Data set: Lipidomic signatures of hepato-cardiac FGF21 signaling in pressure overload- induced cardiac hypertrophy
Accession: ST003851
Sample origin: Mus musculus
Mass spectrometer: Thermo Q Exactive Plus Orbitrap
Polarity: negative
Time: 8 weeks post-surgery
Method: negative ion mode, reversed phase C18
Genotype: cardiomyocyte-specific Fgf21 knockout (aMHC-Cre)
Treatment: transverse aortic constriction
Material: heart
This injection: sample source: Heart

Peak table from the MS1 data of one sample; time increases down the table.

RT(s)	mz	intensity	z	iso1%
13	184.8887	3.9e5	-	-
19	218.8772	1.3e5	-	-
21	172.0967	1.9e5	-	-
23	184.8887	4.0e5	-	-
23	161.9124	1.3e5	-	-
27	330.8575	2.7e5	-	-
29	198.9034	2.7e5	-	-
31	182.8555	4.1e5	-	-
31	176.8579	4.1e5	-	-
31	214.8507	3.4e5	-	-
31	211.8492	3.4e5	-	-
31	179.8560	3.0e5	-	-
31	180.8550	2.8e5	-	-
31	214.8458	2.4e5	-	-
31	152.8853	2.1e5	-	-
31	218.8243	1.9e5	-	-
31	181.8561	1.8e5	-	-
31	178.8554	1.8e5	-	-
31	184.8576	1.7e5	-	-
33	180.9721	3.4e5	-	-
33	207.0106	2.4e5	-	-
33	859.5884	7.8e4	-	-
33	208.9839	7.4e4	-	-
35	200.9392	2.3e5	-	-
35	206.9416	2.1e5	-	-
35	192.9279	1.2e5	-	-
35	202.9261	2.8e5	-	-
35	160.9342	2.0e5	-	-
35	248.0798	1.7e5	-	-
35	497.1677	1.6e5	-	-
35	176.8865	1.1e5	-	-
35	175.8876	1.1e5	-	-
35	176.9293	7.5e4	-	-
35	177.8878	6.6e4	-	-
37	216.8531	3.9e5	-	-
37	158.8848	3.8e5	-	-
37	159.8836	3.7e5	-	-
37	155.8857	3.5e5	-	-
37	220.8768	3.3e5	-	-
37	219.8779	3.3e5	-	-
37	187.0965	2.6e5	-	-
37	160.8850	2.5e5	-	-
37	173.0808	1.4e5	-	-
37	173.0294	1.0e5	-	-
37	201.1123	8.2e4	-	-
37	158.9186	6.7e4	-	-
37	243.9528	6.4e4	-	-
39	218.8772	2.2e5	-	-
39	240.9111	1.8e5	-	-
39	184.8629	1.6e5	-	-
39	172.8886	1.0e5	-	-
41	289.9494	3.0e5	1	20
41	158.0810	2.8e5	-	-
41	295.1374	1.3e5	-	-
41	324.8978	1.1e5	-	-
41	175.9676	8.7e4	-	-
41	160.9171	7.4e4	-	-
41	306.9096	7.3e4	-	-
41	297.8785	7.1e4	-	-
42	198.8635	3.5e5	-	-
42	330.8574	3.1e5	-	-
42	219.8780	2.5e5	-	-
42	306.9395	1.6e5	1	24
42	192.9579	1.5e5	-	-
42	283.1375	6.9e4	-	-
42	243.1599	1.3e5	-	-
42	176.8583	1.2e5	-	-
42	167.1065	8.2e4	-	-
43	341.8880	8.7e4	-	-
43	193.0860	6.9e4	-	-
44	309.1533	1.2e5	-	-
44	223.1333	9.3e4	-	-
44	298.8672	7.9e4	-	-
45	309.1709	4.2e5	-	-
45	396.0990	1.8e5	-	-
45	202.8563	1.8e5	-	-
45	471.0560	1.6e5	-	-
45	311.2231	9.6e4	-	-
45	217.8532	8.9e4	-	-
45	465.0571	8.4e4	-	-
45	469.0546	7.7e4	-	-
46	332.8558	2.2e5	-	-
46	468.0565	9.7e4	-	-
46	387.2869	9.0e4	-	-
46	421.1557	8.7e4	-	-
46	302.8652	8.0e4	-	-
46	295.1550	6.7e4	-	-
46	203.8773	6.3e4	-	-
47	304.8659	1.2e5	-	-
47	245.8242	4.2e5	-	-
47	209.9482	1.2e5	-	-
47	323.1689	1.2e5	-	-
47	241.8251	8.4e4	-	-
47	208.8483	8.4e4	-	-
47	168.8350	8.1e4	-	-
48	279.1636	2.6e5	-	-
48	666.0603	2.5e5	1	52
48	313.2387	2.3e5	-	-
48	176.8583	1.5e5	-	-
48	194.0812	1.2e5	-	-
48	219.8321	7.0e4	-	-
48	156.8969	6.4e4	-	-
49	178.8577	3.2e5	-	-
49	421.2271	1.5e5	-	-
49	192.8553	1.3e5	-	-
49	411.0942	1.2e5	-	-
49	204.8781	1.0e5	-	-
49	195.8543	9.4e4	-	-
49	172.8291	6.9e4	-	-
50	190.8583	1.9e5	-	-
50	171.8841	1.7e5	-	-
50	321.2098	1.2e5	-	-
50	197.8513	1.1e5	-	-
50	249.1495	6.6e4	-	-
50	183.0089	6.3e4	-	-
50	333.8565	3.6e5	-	-
50	586.3157	3.1e5	1	34
50	247.8237	1.2e5	-	-
50	251.2016	9.8e4	-	-
50	170.8320	9.5e4	-	-
50	205.8769	8.6e4	-	-
50	314.8689	7.3e4	-	-
50	212.8450	6.0e4	-	-
51	248.8256	3.6e5	-	-
51	159.8836	3.3e5	-	-
51	397.2268	2.7e5	-	-
51	447.1615	2.0e5	-	-
51	349.8170	7.6e4	-	-
52	295.2280	1.8e5	-	-
52	441.2530	1.4e5	-	-
52	507.2730	9.4e4	-	-
52	201.8790	8.7e4	-	-
52	337.1848	6.7e4	-	-
53	562.3155	2.0e5	1	32
54	425.1101	1.2e5	-	-
55	233.1542	4.2e5	1	11
55	552.3101	3.0e5	-	-
55	326.1841	1.6e5	-	-
55	512.2991	1.4e5	-	-
55	726.3099	1.4e5	-	-
55	602.3027	9.7e4	-	-
55	208.8483	6.9e4	-	-
55	315.2543	6.1e4	-	-
55	245.0040	6.0e4	-	-
56	611.1912	1.5e5	-	-
56	610.1935	9.7e4	-	-
56	227.2010	7.5e4	-	-
57	353.2160	1.1e5	-	-
57	640.3259	1.0e5	-	-
58	271.2280	1.1e5	-	-
58	702.3092	6.3e4	-	-
59	538.3152	3.5e5	1	37
59	859.5880	1.7e5	-	-
59	253.2172	7.5e4	-	-
60	614.3469	4.0e5	1	27
60	504.3101	2.9e5	1	31
60	678.3093	1.3e5	1	43
60	293.1764	1.2e5	-	-
60	712.2620	8.3e4	-	-
60	556.3264	7.5e4	-	-
60	333.0183	7.5e4	-	-
60	581.3214	6.2e4	-	-
60	337.2061	2.7e5	-	-
60	439.1255	6.5e4	-	-
61	297.2437	1.7e5	-	-
61	307.1951	9.8e4	-	-
61	858.5329	9.3e4	-	-
62	187.8877	4.2e5	-	-
62	526.2942	2.2e5	-	-
62	422.3283	2.0e5	1	34
62	554.3023	6.5e4	-	-
63	303.2002	3.3e5	1	21
63	514.3201	2.7e5	1	28
63	528.2733	1.2e5	-	-
63	713.2605	9.4e4	1	40
63	164.8943	3.4e5	-	-
63	488.3046	2.8e5	1	27
63	526.3152	2.1e5	-	-
63	468.3333	1.4e5	-	-
63	367.2317	1.1e5	-	-
63	417.2112	6.3e4	-	-
64	216.8531	2.7e5	-	-
64	245.8945	2.7e5	-	-
64	217.8775	2.4e5	-	-
64	536.2997	2.3e5	1	24
64	381.2321	1.6e5	-	-
65	250.1447	1.0e5	-	-
66	198.9034	2.2e5	-	-
66	210.8479	1.0e5	-	-
68	249.1494	2.1e5	-	-
68	258.9008	3.9e5	-	-
68	321.2203	1.6e5	1	26
68	680.3783	8.3e4	-	-
69	929.5650	3.7e5	1	53
69	159.8836	3.0e5	-	-
69	959.6113	2.1e5	1	50
69	564.2039	2.1e5	-	-
69	613.2069	1.6e5	-	-
69	567.2012	1.5e5	-	-
69	612.2092	1.0e5	-	-
